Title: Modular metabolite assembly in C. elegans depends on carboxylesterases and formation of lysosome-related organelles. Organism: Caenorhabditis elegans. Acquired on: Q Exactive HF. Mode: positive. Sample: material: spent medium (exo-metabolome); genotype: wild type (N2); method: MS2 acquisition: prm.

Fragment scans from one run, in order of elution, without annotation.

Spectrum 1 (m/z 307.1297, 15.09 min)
69.0707 (637),
71.8983 (391),
81.0706 (411),
86.0970 (999),
100.9724 (403),
109.1016 (568),
123.1173 (579),
246.9348 (453),
265.1218 (514),
275.2479 (847),
289.2637 (922)

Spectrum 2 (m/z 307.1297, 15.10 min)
52.0809 (356),
57.0707 (337),
69.0707 (382),
81.0706 (559),
86.0971 (460),
95.0861 (420),
244.0033 (411),
265.1241 (608),
289.2634 (999)

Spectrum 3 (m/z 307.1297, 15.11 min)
69.0705 (370),
81.0703 (298),
84.0815 (318),
86.0966 (457),
92.0303 (764),
130.1242 (274),
206.7838 (323),
249.0934 (277),
265.1227 (634),
279.8694 (315),
289.2643 (999)

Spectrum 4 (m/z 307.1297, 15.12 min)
57.0708 (575),
69.0705 (787),
81.0706 (879),
86.0972 (940),
98.0604 (906),
109.1016 (513),
121.1012 (652),
249.0914 (711),
253.1860 (527),
261.9961 (492),
265.1222 (999),
289.2651 (924),
298.8084 (507),
299.8882 (647)

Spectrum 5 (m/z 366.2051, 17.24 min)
51.9781 (436),
57.0707 (482),
63.0276 (440),
92.0307 (999),
95.0861 (584),
109.1018 (466),
134.1429 (480),
156.1723 (575),
246.1039 (469),
256.9014 (576),
348.3466 (945)

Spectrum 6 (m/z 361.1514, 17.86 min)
58.0659 (71),
67.0552 (23),
79.0552 (24),
81.0708 (24),
91.0551 (35),
95.0863 (34),
119.0858 (999),
120.0892 (569),
240.2687 (47),
241.2720 (84)

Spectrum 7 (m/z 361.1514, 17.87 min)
58.0660 (69),
67.0550 (24),
81.0704 (31),
91.0548 (38),
92.0370 (21),
93.0705 (33),
95.0860 (36),
107.0859 (24),
119.0858 (999),
120.0891 (551),
240.2694 (42),
241.2720 (96),
243.2864 (21)

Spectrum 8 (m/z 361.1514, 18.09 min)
58.0659 (417),
59.0692 (63),
67.0549 (35),
69.0705 (23),
79.0548 (39),
81.0705 (31),
91.0547 (999),
92.0581 (323),
93.0704 (40),
95.0859 (27),
105.0704 (23),
119.0857 (50),
174.9900 (24),
268.2999 (173),
269.3034 (487)

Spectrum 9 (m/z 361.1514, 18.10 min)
58.0659 (420),
59.0692 (57),
67.0548 (36),
79.0549 (22),
81.0704 (29),
91.0547 (999),
92.0581 (363),
95.0860 (23),
119.0861 (34),
268.2995 (204),
269.3031 (553)

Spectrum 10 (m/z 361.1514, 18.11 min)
58.0659 (498),
59.0693 (62),
67.0551 (33),
81.0705 (27),
91.0548 (999),
92.0581 (374),
93.0704 (25),
119.0859 (27),
268.3000 (183),
269.3033 (500)

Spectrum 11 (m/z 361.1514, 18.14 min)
58.0659 (517),
59.0694 (66),
67.0550 (20),
91.0548 (999),
92.0581 (384),
119.0858 (24),
268.3001 (232),
269.3033 (528)

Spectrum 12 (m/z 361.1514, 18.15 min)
58.0659 (465),
59.0693 (60),
91.0548 (999),
92.0581 (356),
119.0858 (24),
268.2997 (181),
269.3033 (498)

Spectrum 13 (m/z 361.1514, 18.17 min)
58.0660 (508),
59.0694 (58),
67.0550 (27),
79.0549 (21),
81.0704 (22),
91.0548 (999),
92.0377 (22),
92.0581 (337),
93.0704 (25),
95.0858 (24),
268.3003 (190),
269.3035 (494)

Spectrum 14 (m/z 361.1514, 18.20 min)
57.0343 (24),
58.0659 (439),
59.0692 (56),
67.0550 (36),
69.0705 (27),
79.0550 (23),
81.0704 (30),
91.0547 (999),
92.0581 (359),
93.0706 (26),
95.0861 (26),
119.0854 (31),
121.1018 (23),
268.3005 (204),
269.3033 (550)

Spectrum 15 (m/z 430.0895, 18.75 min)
50.9555 (52),
69.0707 (63),
73.0474 (645),
74.0469 (154),
75.0631 (50),
86.0974 (65),
91.0578 (999),
92.0369 (127),
92.0574 (163),
149.0455 (253),
150.0457 (107),
150.1195 (58),
167.0556 (343),
168.0560 (107),
174.9447 (56),
184.0728 (72),
220.0141 (48),
225.0412 (68),
226.0447 (61),
239.7447 (48),
324.9861 (92),
325.9872 (113),
341.1720 (59),
343.9973 (138),
359.0272 (100),
360.0292 (311),
360.2137 (55)

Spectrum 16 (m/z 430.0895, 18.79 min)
61.0112 (29),
73.0475 (666),
74.0469 (91),
74.0508 (55),
75.0267 (26),
79.0215 (22),
91.0579 (999),
92.0573 (136),
92.0617 (47),
114.0738 (23),
149.0450 (304),
150.0449 (113),
167.0555 (342),
168.0560 (137),
225.0429 (70),
226.0437 (52),
324.9859 (37),
325.9872 (128),
341.0169 (21),
342.0179 (61),
342.9976 (42),
343.9978 (101),
359.0282 (85),
360.0291 (329)

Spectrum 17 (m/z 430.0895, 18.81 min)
61.0111 (24),
62.9903 (21),
73.0475 (686),
74.0470 (97),
74.0509 (56),
75.0266 (24),
79.0216 (30),
91.0579 (999),
92.0567 (137),
92.0618 (49),
114.0738 (26),
149.0450 (257),
150.0448 (106),
167.0555 (311),
168.0559 (137),
225.0428 (63),
226.0439 (49),
324.9857 (31),
325.9866 (103),
341.0182 (21),
342.0180 (56),
342.9966 (34),
343.9976 (112),
359.0286 (87),
360.0288 (281)

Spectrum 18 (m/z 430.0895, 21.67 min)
73.0474 (715),
74.0471 (84),
74.0509 (70),
91.0579 (999),
92.0570 (63),
92.0619 (82),
94.1227 (42),
149.0450 (337),
150.0462 (141),
167.0555 (358),
168.0566 (110),
204.9009 (46),
225.0443 (55),
307.2901 (48),
307.9869 (49),
324.9836 (55),
325.9887 (169),
337.2307 (63),
341.0166 (53),
342.0187 (114),
343.9986 (195),
360.0284 (416),
371.1759 (55),
379.0605 (48),
385.4323 (45)

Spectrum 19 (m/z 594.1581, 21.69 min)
57.0706 (63),
73.0474 (658),
74.0470 (72),
74.0508 (46),
81.0705 (35),
91.0579 (999),
92.0571 (87),
149.0453 (92),
167.0559 (105),
221.0847 (54),
225.0431 (50),
239.0945 (107),
240.0960 (95),
244.9258 (34),
268.9776 (47),
269.9803 (41),
282.0524 (67),
285.0100 (432),
286.0104 (346),
299.0628 (150),
300.0623 (104),
344.9768 (75),
345.9764 (60),
356.0707 (61),
401.9821 (38),
409.1620 (40),
419.9967 (66)

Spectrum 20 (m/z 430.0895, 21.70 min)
61.0110 (21),
73.0474 (566),
74.0470 (75),
74.0510 (49),
91.0579 (999),
92.0575 (95),
92.0618 (59),
149.0450 (279),
150.0447 (98),
167.0555 (327),
168.0560 (130),
225.0428 (75),
226.0443 (49),
324.9870 (29),
325.9866 (108),
341.0193 (29),
342.0186 (73),
343.0001 (46),
343.9969 (113),
359.0294 (59),
360.0291 (358)

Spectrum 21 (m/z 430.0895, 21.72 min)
73.0474 (825),
74.0471 (78),
74.0907 (47),
86.0970 (51),
91.0579 (999),
92.0572 (94),
92.0621 (78),
149.0447 (314),
150.0471 (121),
167.0547 (292),
168.0570 (150),
173.1230 (51),
194.8411 (58),
225.0439 (63),
270.0403 (58),
325.9870 (75),
342.0182 (108),
343.9975 (67),
359.0295 (104),
360.0273 (389)

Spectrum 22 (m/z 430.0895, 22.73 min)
63.0685 (57),
73.0474 (719),
81.9287 (57),
91.0579 (999),
92.0569 (81),
149.0454 (394),
150.0458 (130),
167.0557 (301),
168.0557 (136),
225.0421 (93),
239.9909 (69),
309.3851 (71),
320.0993 (80),
325.9882 (131),
342.0197 (87),
343.9960 (83),
359.0305 (77),
360.0308 (360),
401.1863 (79)

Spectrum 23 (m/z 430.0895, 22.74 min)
61.0112 (25),
73.0474 (689),
74.0470 (99),
74.0509 (72),
75.0266 (31),
91.0579 (999),
92.0305 (68),
92.0566 (166),
92.0621 (56),
93.0371 (22),
114.0741 (24),
149.0449 (317),
150.0450 (134),
156.0344 (23),
167.0554 (338),
168.0551 (141),
169.0708 (23),
225.0429 (79),
226.0444 (42),
281.8788 (23),
309.2141 (22),
324.9855 (36),
325.9870 (135),
342.0169 (111),
342.9981 (35),
343.9969 (111),
359.0286 (114),
360.0289 (387)

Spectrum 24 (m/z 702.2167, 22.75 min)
57.0706 (21),
67.0550 (21),
69.0705 (31),
73.0474 (618),
75.0266 (21),
81.0704 (40),
83.0862 (25),
91.0578 (999),
93.0371 (23),
95.0860 (38),
114.0738 (26),
149.0450 (165),
167.0555 (179),
223.0637 (269),
225.0430 (304),
227.0223 (31),
268.9782 (52),
281.0508 (125),
285.0096 (654),
299.0616 (524),
303.0207 (44),
324.9861 (30),
341.0171 (77),
342.9961 (38),
355.0697 (233),
359.0284 (337)

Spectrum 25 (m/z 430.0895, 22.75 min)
61.0110 (23),
62.9906 (24),
73.0474 (676),
74.0469 (88),
74.0509 (63),
75.0267 (32),
91.0579 (999),
92.0564 (124),
92.0616 (72),
114.0737 (27),
149.0450 (336),
150.0448 (125),
167.0555 (364),
168.0560 (151),
225.0435 (61),
226.0440 (59),
324.9860 (50),
325.9871 (126),
341.0188 (28),
342.0182 (75),
342.9985 (46),
343.9970 (118),
359.0284 (114),
360.0290 (371)

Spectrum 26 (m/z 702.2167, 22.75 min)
73.0474 (678),
75.0266 (22),
91.0578 (999),
114.0736 (21),
149.0449 (161),
167.0555 (183),
223.0637 (268),
225.0429 (311),
227.0224 (27),
266.9980 (21),
268.9783 (46),
281.0506 (130),
285.0096 (642),
299.0616 (478),
303.0203 (38),
324.9860 (44),
341.0173 (78),
342.9971 (33),
355.0699 (208),
359.0284 (355)

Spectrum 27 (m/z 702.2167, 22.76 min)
61.0112 (20),
73.0474 (847),
75.0266 (32),
81.0705 (21),
91.0579 (999),
95.0860 (21),
114.0737 (24),
149.0450 (178),
167.0555 (191),
223.0637 (310),
225.0429 (336),
227.0222 (33),
266.9970 (24),
268.9776 (60),
281.0509 (138),
283.0298 (24),
285.0096 (769),
299.0616 (574),
303.0207 (35),
324.9863 (48),
341.0174 (91),
342.9969 (41),
355.0699 (258),
359.0283 (418)

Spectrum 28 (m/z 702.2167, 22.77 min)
61.0112 (24),
69.0706 (22),
73.0474 (987),
75.0266 (26),
81.0705 (22),
91.0578 (999),
95.0859 (22),
149.0449 (197),
167.0554 (195),
223.0637 (322),
225.0429 (393),
227.0225 (34),
239.0950 (23),
266.9974 (26),
268.9780 (64),
281.0508 (153),
285.0095 (838),
299.0616 (615),
303.0203 (28),
324.9860 (50),
341.0173 (101),
342.9966 (50),
344.9759 (24),
355.0697 (269),
359.0282 (462)

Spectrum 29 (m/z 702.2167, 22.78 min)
67.0549 (24),
69.0707 (31),
73.0475 (883),
75.0269 (28),
81.0704 (41),
83.0860 (32),
91.0579 (999),
95.0859 (34),
97.1016 (26),
114.0738 (22),
121.1011 (22),
149.0450 (173),
167.0556 (208),
223.0638 (319),
225.0430 (368),
227.0217 (39),
266.9973 (30),
268.9781 (49),
281.0509 (124),
283.0308 (27),
285.0096 (753),
299.0617 (556),
303.0204 (32),
324.9856 (44),
341.0180 (79),
342.9975 (47),
355.0701 (266),
359.0285 (400)

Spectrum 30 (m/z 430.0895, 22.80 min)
73.0475 (628),
74.0470 (113),
74.0510 (109),
75.0267 (41),
91.0579 (999),
92.0570 (89),
92.0618 (89),
114.0734 (48),
143.9971 (45),
149.0455 (326),
150.0463 (95),
167.0551 (252),
168.0563 (146),
225.0437 (62),
226.0426 (56),
325.9872 (142),
342.0170 (57),
343.9972 (109),
359.0296 (83),
360.0273 (379)

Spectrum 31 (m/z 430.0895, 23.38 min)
61.0111 (36),
62.9904 (21),
73.0475 (657),
74.0470 (100),
74.0509 (60),
75.0267 (35),
91.0579 (999),
92.0369 (53),
92.0565 (105),
92.0616 (76),
93.0375 (31),
149.0450 (287),
150.0450 (126),
167.0557 (325),
168.0552 (149),
225.0437 (37),
226.0433 (59),
324.9870 (34),
325.9871 (91),
342.0185 (77),
342.9982 (32),
343.9980 (125),
359.0288 (101),
360.0291 (399)

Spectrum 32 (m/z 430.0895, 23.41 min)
59.9179 (53),
73.0475 (619),
74.0471 (108),
77.9832 (50),
91.0579 (999),
92.0574 (155),
98.8608 (49),
149.0455 (239),
150.0466 (115),
167.0554 (311),
168.0555 (150),
198.1003 (55),
324.9865 (84),
325.9901 (136),
360.0280 (337),
376.1934 (59)

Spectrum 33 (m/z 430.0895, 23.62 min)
57.9195 (34),
60.0501 (29),
73.0475 (586),
74.0469 (109),
74.0507 (73),
91.0579 (999),
92.0569 (75),
92.0618 (48),
149.0449 (275),
150.0460 (115),
167.0558 (342),
168.0565 (111),
225.0429 (67),
226.0422 (38),
324.9863 (46),
325.9868 (100),
342.0203 (84),
342.9971 (47),
343.9974 (91),
359.0270 (81),
360.0290 (330)

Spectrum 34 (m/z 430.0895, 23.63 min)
73.0475 (738),
74.0470 (121),
74.0508 (80),
75.0267 (45),
79.0219 (29),
91.0579 (999),
92.0569 (159),
125.1230 (30),
131.1289 (35),
135.1358 (31),
149.0451 (282),
150.0457 (98),
167.0554 (318),
168.0561 (121),
215.1681 (31),
225.0438 (63),
226.0427 (56),
324.9846 (51),
325.9859 (101),
341.0222 (38),
342.0181 (86),
343.9990 (75),
359.0277 (132),
360.0291 (482)

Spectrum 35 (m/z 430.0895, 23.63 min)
73.0475 (781),
74.0470 (119),
74.0509 (56),
75.0269 (22),
79.0213 (25),
81.0009 (21),
89.9297 (21),
91.0579 (999),
92.0566 (129),
92.0620 (51),
149.0452 (252),
150.0451 (116),
167.0556 (325),
168.0554 (119),
225.0429 (61),
226.0426 (70),
324.9878 (53),
325.9877 (126),
342.0179 (71),
342.9961 (45),
343.9988 (103),
355.0360 (21),
359.0272 (107),
360.0291 (325)

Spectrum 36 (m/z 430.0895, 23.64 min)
73.0475 (637),
74.0470 (109),
74.0509 (67),
75.0266 (34),
91.0579 (999),
92.0565 (108),
92.0617 (54),
149.0449 (301),
150.0447 (112),
167.0555 (323),
168.0561 (116),
225.0430 (68),
226.0449 (57),
324.9858 (54),
325.9876 (96),
342.0173 (73),
342.9978 (33),
343.9965 (106),
359.0281 (95),
360.0289 (328)

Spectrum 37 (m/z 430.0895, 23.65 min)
62.9905 (22),
73.0475 (647),
74.0472 (74),
74.0511 (57),
75.0268 (24),
81.0013 (21),
91.0579 (999),
92.0365 (29),
92.0576 (91),
92.0622 (47),
93.0373 (24),
149.0450 (264),
150.0447 (92),
167.0556 (276),
168.0560 (124),
225.0434 (55),
226.0439 (66),
324.9858 (23),
325.9889 (136),
341.0206 (25),
342.0198 (50),
342.9991 (32),
343.9983 (106),
359.0280 (91),
360.0290 (284)

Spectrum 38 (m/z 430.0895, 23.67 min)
52.0479 (34),
73.0475 (536),
74.0470 (125),
74.0507 (46),
91.0579 (999),
92.0573 (149),
92.0621 (56),
149.0452 (267),
150.0452 (78),
167.0553 (303),
168.0570 (119),
318.3884 (42),
325.9875 (113),
342.0194 (72),
343.9965 (112),
359.0275 (73),
360.0283 (311)

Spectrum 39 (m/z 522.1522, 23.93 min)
73.0474 (181),
91.0579 (285),
92.0378 (20),
149.0450 (286),
167.0556 (325),
221.0850 (50),
239.0950 (76),
281.0508 (173),
283.0306 (43),
299.0618 (999),
344.9762 (229),
359.0288 (74)

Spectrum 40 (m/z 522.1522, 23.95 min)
73.0474 (166),
91.0579 (274),
149.0450 (306),
167.0555 (377),
221.0842 (54),
239.0949 (74),
281.0508 (224),
283.0304 (59),
299.0617 (999),
344.9765 (242),
359.0282 (63)

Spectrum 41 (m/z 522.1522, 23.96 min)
73.0474 (199),
91.0579 (304),
149.0450 (311),
167.0554 (378),
221.0846 (43),
239.0948 (91),
281.0507 (206),
283.0303 (67),
299.0616 (999),
344.9765 (258),
359.0287 (64)

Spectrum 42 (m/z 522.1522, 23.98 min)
73.0474 (201),
91.0578 (311),
149.0449 (355),
167.0554 (379),
221.0849 (61),
225.0419 (22),
239.0951 (78),
281.0512 (227),
283.0319 (53),
299.0618 (999),
324.9887 (21),
341.0174 (22),
344.9762 (224),
352.7319 (20),
359.0288 (59),
415.0362 (21)

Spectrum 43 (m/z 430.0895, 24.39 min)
64.0129 (39),
69.0355 (43),
73.0474 (723),
74.0470 (74),
74.0507 (76),
82.0379 (51),
91.0580 (999),
92.0294 (93),
92.0569 (74),
92.0618 (75),
149.0453 (278),
150.0453 (172),
167.0553 (309),
168.0565 (177),
225.0442 (52),
226.0431 (107),
325.9880 (125),
342.0193 (85),
343.9984 (56),
359.0271 (102),
360.0289 (414)

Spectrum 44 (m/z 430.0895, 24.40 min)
70.0788 (45),
73.0475 (800),
74.0470 (76),
91.0579 (999),
92.0570 (122),
92.0620 (107),
106.0064 (54),
149.0451 (302),
150.0451 (147),
151.1050 (57),
156.9202 (53),
167.0558 (451),
168.0563 (175),
200.7766 (57),
225.0431 (68),
325.9871 (111),
342.0188 (81),
343.9963 (88),
359.0274 (103),
360.0299 (373)

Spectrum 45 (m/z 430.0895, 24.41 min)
73.0475 (870),
74.0471 (89),
74.0509 (93),
91.0579 (999),
92.0570 (104),
149.0449 (331),
150.0458 (88),
167.0559 (378),
168.0566 (79),
221.8577 (57),
225.0440 (98),
226.0450 (91),
306.7811 (77),
325.9883 (150),
342.0191 (71),
343.9969 (91),
359.0297 (87),
360.0302 (369),
377.1641 (64)

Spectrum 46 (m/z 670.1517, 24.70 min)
73.0474 (776),
91.0579 (999),
149.0453 (419),
167.0552 (717),
221.0845 (120),
223.0617 (76),
225.0439 (182),
239.0952 (323),
281.0503 (121),
299.0616 (396),
344.9760 (462),
348.3542 (67),
377.8320 (68),
417.2749 (69),
460.9523 (248),
478.9615 (84),
566.2432 (72)

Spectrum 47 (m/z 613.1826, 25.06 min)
73.0475 (607),
74.0470 (81),
75.0443 (47),
91.0579 (999),
92.0304 (71),
92.0574 (141),
93.0549 (86),
149.0447 (114),
167.0555 (143),
169.0522 (72),
221.0849 (88),
222.0855 (65),
239.0956 (178),
240.0959 (114),
241.0928 (66),
242.0932 (56),
285.0103 (207),
286.0087 (286),
287.0072 (315),
288.0091 (139),
299.0612 (129),
300.0620 (151),
301.0591 (130),
347.9773 (51),
357.0669 (74),
358.0685 (65),
420.9930 (65),
421.9927 (69)
